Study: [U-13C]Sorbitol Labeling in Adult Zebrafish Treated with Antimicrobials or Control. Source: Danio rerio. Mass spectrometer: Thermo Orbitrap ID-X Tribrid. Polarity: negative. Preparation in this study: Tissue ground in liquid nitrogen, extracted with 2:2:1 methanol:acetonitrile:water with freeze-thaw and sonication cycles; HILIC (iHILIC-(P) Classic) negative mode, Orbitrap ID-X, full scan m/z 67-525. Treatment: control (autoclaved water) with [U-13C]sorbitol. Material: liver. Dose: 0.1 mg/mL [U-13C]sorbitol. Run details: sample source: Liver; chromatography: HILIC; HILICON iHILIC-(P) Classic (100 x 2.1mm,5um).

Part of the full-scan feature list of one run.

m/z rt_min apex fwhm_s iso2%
78.959 0.08 6.0e4 2 -
105.970 0.08 2.5e4 2 -
287.995 0.08 2.0e4 2 -
172.958 0.08 1.9e4 2 -
72.993 0.08 1.3e4 2 -
123.068 0.08 7.2e3 2 -
80.975 0.08 6.8e3 4 -
194.974 0.08 6.6e3 2 -
154.942 0.08 5.6e3 2 -
245.984 0.08 4.2e3 2 -
125.083 0.08 3.6e3 2 -
396.349 0.08 3.2e3 4 -
158.057 0.08 2.9e3 2 -
171.958 0.08 2.8e3 3 -
114.936 0.09 6.6e4 2 -
156.991 0.09 6.2e4 10 4
125.900 0.09 5.5e4 2 -
116.935 0.09 1.9e4 2 -
147.946 0.09 1.3e4 4 -
295.191 0.09 6.9e3 16 -
127.897 0.09 6.8e3 5 -
227.201 0.09 5.3e3 9 -
219.175 0.09 4.9e3 4 -
256.238 0.09 4.9e3 2 -
232.979 0.09 4.4e3 2 -
149.945 0.09 4.3e3 8 -
162.985 0.09 3.9e3 4 -
170.950 0.09 3.7e3 2 -
140.938 0.09 3.6e3 2 -
137.941 0.10 6.0e4 3 -
212.981 0.10 4.4e3 9 -
184.938 0.10 3.9e3 2 -
109.942 0.10 3.7e3 2 -
139.938 0.10 3.4e3 4 -
96.970 0.11 4.3e4 12 -
158.939 0.11 6.8e3 39 -
168.989 0.11 6.5e3 7 -
212.979 0.11 5.3e3 10 -
311.169 0.11 4.3e3 8 -
362.970 0.11 3.9e3 11 -
194.988 0.11 3.4e3 8 -
223.020 0.11 3.4e3 14 -
125.900 0.12 3.3e4 5 -
116.934 0.12 7.6e3 10 -
105.989 0.12 5.6e3 20 -
241.217 0.12 4.6e3 6 -
265.148 0.12 3.4e3 5 -
325.184 0.12 3.3e3 8 -
109.041 0.12 3.1e3 7 -
68.996 0.13 7.7e4 7 -
136.892 0.13 3.5e4 35 -
121.029 0.13 1.0e4 23 -
160.935 0.14 3.1e3 39 -
248.973 0.15 1.3e4 36 -
138.019 0.15 3.2e3 49 -
127.001 0.16 5.5e3 57 -
243.011 0.16 2.9e3 4 -
118.918 0.18 5.6e3 17 -
141.020 0.19 1.1e4 26 -
112.999 0.19 8.8e3 8 -
146.969 0.19 4.1e3 7 -
137.892 0.19 3.0e3 22 -
68.996 0.20 6.0e4 2 -
105.990 0.21 4.6e3 10 -
132.900 0.21 2.9e3 35 -
157.123 0.22 7.9e4 57 -
111.020 0.24 3.3e3 5 -
135.895 0.25 7.2e3 38 -
114.936 0.26 1.1e4 4 -
158.126 0.26 4.4e3 51 -
87.045 0.26 4.2e3 36 -
173.423 0.29 2.9e3 8 -
143.991 0.30 9.6e3 64 -
82.041 0.31 3.2e3 4 -
116.935 0.32 3.9e3 7 -
114.936 0.33 1.0e4 3 -
161.913 0.33 9.4e3 37 -
194.905 0.33 5.2e3 46 -
85.029 0.33 3.1e3 13 -
166.054 0.33 3.1e3 55 -
94.981 0.37 5.3e4 27 -
151.043 0.37 5.7e3 20 -
134.895 0.38 1.0e5 3 -
118.993 0.38 5.5e4 23 -
143.108 0.38 1.4e4 55 -
113.989 0.38 3.1e3 8 -
68.996 0.39 4.8e4 4 -
120.039 0.39 2.0e4 4 -
114.936 0.39 1.1e4 8 -
173.424 0.39 3.1e3 8 -
117.929 0.39 2.8e3 6 -
146.968 0.40 3.6e3 13 -
96.970 0.42 4.7e4 14 -
146.025 0.47 1.2e4 35 -
209.949 0.49 3.7e3 43 -
121.031 0.50 3.9e3 19 -
96.970 0.51 4.1e4 4 -
231.943 0.54 3.6e3 57 -
182.989 0.56 7.4e4 31 -
128.035 0.56 7.3e3 69 -
114.936 0.59 9.6e3 10 -
146.969 0.59 5.5e3 43 -
117.929 0.59 4.3e3 37 -
102.056 0.59 3.3e3 4 -
141.020 0.60 9.0e3 40 -
82.041 0.60 3.4e3 4 -
116.935 0.61 3.5e3 9 -
151.043 0.62 4.8e3 13 -
100.004 0.63 3.1e3 30 -
99.006 0.64 4.2e3 58 -
120.038 0.65 2.8e4 19 -
87.009 0.65 4.3e3 4 -
112.999 0.66 1.0e4 57 -
89.024 0.67 8.4e4 23 -
119.038 0.67 4.4e3 9 -
143.021 0.67 3.2e3 69 -
134.895 0.68 6.8e4 4 -
146.025 0.68 1.1e4 42 -
119.947 0.68 8.3e3 30 -
191.107 0.68 3.4e3 37 -
115.077 0.68 3.1e3 6 -
101.024 0.70 8.4e3 61 -
73.030 0.71 4.7e4 38 -
121.031 0.72 4.8e3 26 -
114.936 0.73 7.7e3 4 -
88.004 0.73 3.5e3 4 -
82.041 0.75 4.6e3 4 -
173.424 0.75 2.9e3 9 -
114.936 0.78 7.2e3 3 -
151.043 0.78 6.0e3 15 -
76.970 0.78 4.1e3 6 -
156.991 0.81 2.5e4 10 -
124.984 0.81 3.5e3 58 -
114.019 0.81 3.0e3 19 -
176.983 0.81 2.9e3 16 -
173.424 0.83 3.1e3 7 -
134.866 0.83 2.9e3 10 -
101.061 0.84 9.9e3 66 -
88.004 0.84 5.7e3 64 -
116.035 0.84 2.9e3 26 -
88.040 0.85 6.8e3 64 -
156.991 0.89 2.6e4 19 -
110.025 0.89 2.9e3 4 -
94.981 0.91 6.6e4 39 -
118.993 0.91 2.9e4 11 -
156.001 0.91 6.0e3 73 -
87.003 0.91 4.0e3 46 -
117.020 0.91 3.0e3 7 -
98.025 0.94 4.9e3 67 -
102.056 0.94 4.6e3 61 -
151.043 0.96 5.2e3 5 -
110.025 0.96 3.3e3 22 -
120.038 0.98 2.9e4 3 -
87.009 0.98 8.5e3 64 -
141.013 0.98 2.9e3 4 -
116.929 1.00 4.4e4 14 -
114.936 1.01 8.1e3 15 -
76.970 1.01 7.2e3 11 -
122.025 1.01 4.1e3 8 -
112.052 1.02 2.3e4 50 -
151.043 1.03 4.7e3 8 -
142.020 1.05 1.7e4 17 -
182.989 1.06 9.6e4 32 -
106.041 1.06 3.4e3 5 -
116.072 1.07 9.1e3 45 -
121.944 1.07 3.3e3 43 -
112.988 1.08 7.1e3 19 -
146.970 1.09 3.4e3 7 -
119.947 1.10 1.2e4 25 -
103.040 1.11 2.1e4 62 -
141.020 1.11 8.7e3 25 -
134.895 1.12 4.9e4 6 -
132.868 1.12 5.7e3 69 -
182.989 1.14 1.1e5 7 -
162.982 1.14 7.4e4 9 -
141.020 1.14 5.8e3 10 -
154.087 1.14 3.8e3 29 -
160.935 1.14 3.3e3 5 -
127.002 1.14 2.9e3 4 -
356.171 1.15 6.3e3 5 -
120.038 1.17 2.7e4 5 -
156.991 1.17 2.1e4 7 -
489.277 1.17 1.6e4 5 -
507.315 1.17 1.3e4 4 40
495.315 1.17 1.1e4 4 -
701.513 1.17 8.4e3 4 -
96.167 1.17 4.6e3 2 -
773.512 1.17 3.6e3 4 -
771.497 1.17 3.6e3 4 -
465.304 1.18 9.9e3 4 -
525.325 1.18 7.7e3 4 -
243.009 1.18 7.3e3 47 -
699.497 1.18 6.5e3 4 -
96.168 1.18 4.6e3 2 -
841.529 1.18 4.3e3 5 -
298.943 1.19 4.5e4 4 -
747.497 1.19 2.5e4 4 9
317.139 1.19 7.4e3 5 -
602.446 1.19 3.7e3 4 -
815.514 1.19 3.5e3 4 -
339.200 1.20 5.5e4 4 4
773.534 1.20 1.6e4 4 -
747.518 1.20 1.1e4 4 21
279.163 1.20 8.7e3 5 -
319.158 1.20 7.8e3 5 -
771.519 1.20 6.8e3 4 -
745.481 1.20 5.9e3 4 -
775.548 1.20 5.2e3 4 -
179.046 1.20 5.0e3 27 -
769.529 1.20 4.7e3 4 -
267.123 1.20 3.5e3 3 -
285.116 1.20 3.0e3 5 -
719.466 1.21 2.3e4 4 29
725.536 1.21 1.1e4 3 -
590.388 1.21 5.9e3 4 -
745.503 1.21 5.5e3 4 -
352.213 1.21 5.3e3 7 -
481.299 1.21 5.0e3 5 -
743.466 1.21 4.0e3 4 -
381.338 1.21 4.0e3 3 -
765.450 1.21 3.8e3 3 -
483.315 1.21 3.3e3 3 -
723.496 1.21 3.1e3 6 -
651.520 1.22 4.3e4 4 -
699.520 1.22 3.4e4 4 24
239.067 1.22 2.8e4 5 -
675.520 1.22 2.7e4 4 -
677.536 1.22 2.4e4 4 -
653.536 1.22 1.7e4 4 -
673.505 1.22 1.5e4 4 -
703.551 1.22 1.3e4 5 -
723.520 1.22 1.3e4 4 -
679.551 1.22 9.1e3 4 -
627.520 1.22 8.8e3 3 -
625.505 1.22 6.8e3 5 -
697.505 1.22 6.5e3 4 -
623.489 1.22 6.2e3 4 -
441.224 1.22 5.4e3 6 -
727.552 1.22 4.7e3 3 -
693.449 1.22 4.3e3 3 -
509.268 1.22 4.0e3 4 -
673.481 1.22 3.6e3 3 -
297.153 1.23 4.6e4 5 -
249.149 1.23 2.9e4 4 -
239.059 1.23 1.5e4 7 -
589.415 1.23 1.4e4 5 -
649.505 1.23 9.1e3 5 -
271.173 1.23 5.8e3 5 -
315.136 1.23 4.6e3 4 -
367.358 1.23 4.4e3 4 -
366.346 1.23 4.1e3 3 -
647.490 1.23 3.7e3 4 -
277.144 1.23 3.3e3 3 -
430.377 1.23 3.1e3 3 -
285.977 1.23 3.1e3 4 -
165.041 1.24 1.7e4 5 -
388.252 1.24 6.5e3 5 -
223.028 1.24 5.2e3 6 -
390.268 1.24 5.0e3 3 -
524.305 1.24 3.9e3 3 -
159.066 1.24 3.8e3 19 -
353.342 1.24 3.5e3 3 -
126.031 1.24 3.3e3 7 -
240.059 1.24 3.3e3 3 -
110.025 1.24 3.2e3 3 -
351.327 1.24 3.2e3 2 -
349.275 1.25 8.6e4 5 -
311.295 1.25 3.1e4 5 -
255.160 1.25 2.2e4 4 -
409.236 1.25 1.6e4 4 -
489.395 1.25 1.3e4 4 -
261.025 1.25 1.2e4 4 -
114.936 1.25 1.0e4 14 -
339.327 1.25 8.0e3 4 -
432.221 1.25 4.9e3 1 -
99.020 1.25 3.6e3 8 -
135.971 1.25 3.3e3 3 -
491.014 1.25 2.9e3 6 -
337.311 1.26 5.0e4 4 -
357.280 1.26 2.9e4 4 -
355.264 1.26 2.5e4 5 -
434.237 1.26 2.4e4 5 -
408.221 1.26 2.3e4 4 -
362.237 1.26 2.1e4 3 -
297.279 1.26 2.1e4 4 -
655.473 1.26 1.6e4 3 -
386.237 1.26 1.6e4 4 -
443.338 1.26 1.4e4 5 -
365.342 1.26 1.3e4 4 -
429.374 1.26 1.0e4 7 -
377.236 1.26 9.9e3 4 -
360.221 1.26 8.2e3 4 -
361.236 1.26 7.2e3 4 -
407.247 1.26 6.4e3 4 -
242.176 1.26 5.8e3 11 -
134.865 1.26 5.8e3 3 -
325.311 1.26 5.7e3 4 -
296.267 1.26 5.6e3 4 -
475.379 1.26 5.3e3 4 -
156.005 1.26 5.3e3 2 -
471.369 1.26 5.3e3 6 -
156.998 1.26 5.2e3 74 -
124.040 1.26 5.0e3 7 -
335.295 1.26 3.9e3 3 -
437.266 1.26 3.4e3 4 -
379.251 1.26 3.2e3 3 -
331.264 1.26 3.3e4 4 -
81.809 1.26 2.1e4 4 -
423.221 1.26 1.5e4 5 -
328.246 1.26 1.3e4 4 -
313.078 1.26 1.3e4 4 -
380.190 1.26 1.1e4 4 -
406.205 1.26 7.5e3 3 -
596.526 1.26 7.2e3 5 -
363.251 1.26 6.7e3 3 -
128.010 1.26 6.3e3 2 -
355.178 1.26 6.0e3 3 -
82.060 1.26 5.6e3 4 -
75.305 1.26 5.6e3 4 -
191.180 1.26 5.0e3 4 -
382.205 1.26 4.9e3 6 -
356.190 1.26 3.9e3 2 -
317.248 1.26 3.8e3 5 -
323.180 1.26 3.6e3 3 -
564.509 1.26 3.4e3 3 -
436.278 1.26 3.2e3 3 -
250.144 1.26 3.0e3 3 -
307.264 1.27 1.1e5 4 -
363.209 1.27 2.9e4 3 37
173.423 1.27 1.8e4 4 -
445.369 1.27 1.4e4 6 -
375.221 1.27 1.2e4 3 -
390.229 1.27 1.2e4 3 -
609.489 1.27 1.0e4 3 -
70.313 1.27 9.9e3 4 -
171.102 1.27 9.9e3 4 -
312.299 1.27 9.7e3 4 -
387.275 1.27 9.4e3 4 -
315.209 1.27 5.1e3 5 -
317.225 1.27 4.8e3 5 -
82.059 1.27 4.7e3 4 -
441.322 1.27 4.6e3 3 -
131.035 1.27 4.5e3 21 -
70.817 1.27 4.3e3 4 -
284.240 1.27 4.1e3 4 -
316.257 1.27 3.7e3 4 -
377.200 1.27 3.5e3 4 -
611.504 1.27 3.5e3 3 -
136.991 1.27 3.1e3 10 -
383.220 1.27 3.0e3 2 -
415.307 1.28 9.6e4 4 -
305.248 1.28 7.0e4 4 -
461.291 1.28 4.8e4 4 -
417.322 1.28 4.4e4 5 -
605.408 1.28 3.2e4 9 -
295.264 1.28 3.0e4 4 -
315.233 1.28 2.4e4 4 -
321.243 1.28 2.1e4 4 -
81.808 1.28 1.5e4 4 -
396.348 1.28 1.5e4 6 -
367.212 1.28 1.4e4 5 -
607.473 1.28 1.3e4 3 -
69.808 1.28 9.2e3 4 -
437.291 1.28 8.5e3 4 -
351.221 1.28 8.5e3 3 -
70.312 1.28 8.0e3 4 -
583.473 1.28 7.7e3 4 -
343.285 1.28 6.9e3 4 -
187.097 1.28 6.8e3 5 -
339.254 1.28 6.7e3 3 -
125.899 1.28 6.4e3 4 -
445.354 1.28 6.2e3 5 -
75.452 1.28 5.7e3 4 -
75.304 1.28 5.3e3 5 -
75.734 1.28 5.0e3 3 -
463.306 1.28 4.8e3 4 -
143.071 1.28 4.6e3 7 -
335.259 1.28 4.6e3 4 -
70.060 1.28 4.4e3 3 -
298.283 1.28 3.9e3 4 -
341.249 1.28 3.7e3 4 -
117.997 1.28 3.4e3 4 -
157.050 1.28 3.2e3 4 -
70.816 1.28 3.2e3 4 -
147.030 1.28 3.1e3 6 -
97.041 1.28 3.1e3 6 -
416.022 1.29 1.2e5 5 5
269.248 1.29 1.1e5 4 -
413.291 1.29 8.6e4 5 -
267.233 1.29 6.2e4 4 -
354.174 1.29 1.4e4 7 -
69.809 1.29 1.3e4 4 -
435.275 1.29 1.0e4 4 -
330.242 1.29 9.7e3 4 -
233.154 1.29 9.2e3 9 -
563.505 1.29 7.6e3 3 -
559.474 1.29 7.0e3 4 -
352.158 1.29 6.0e3 7 -
219.175 1.29 3.9e3 8 -
444.342 1.29 3.9e3 4 -
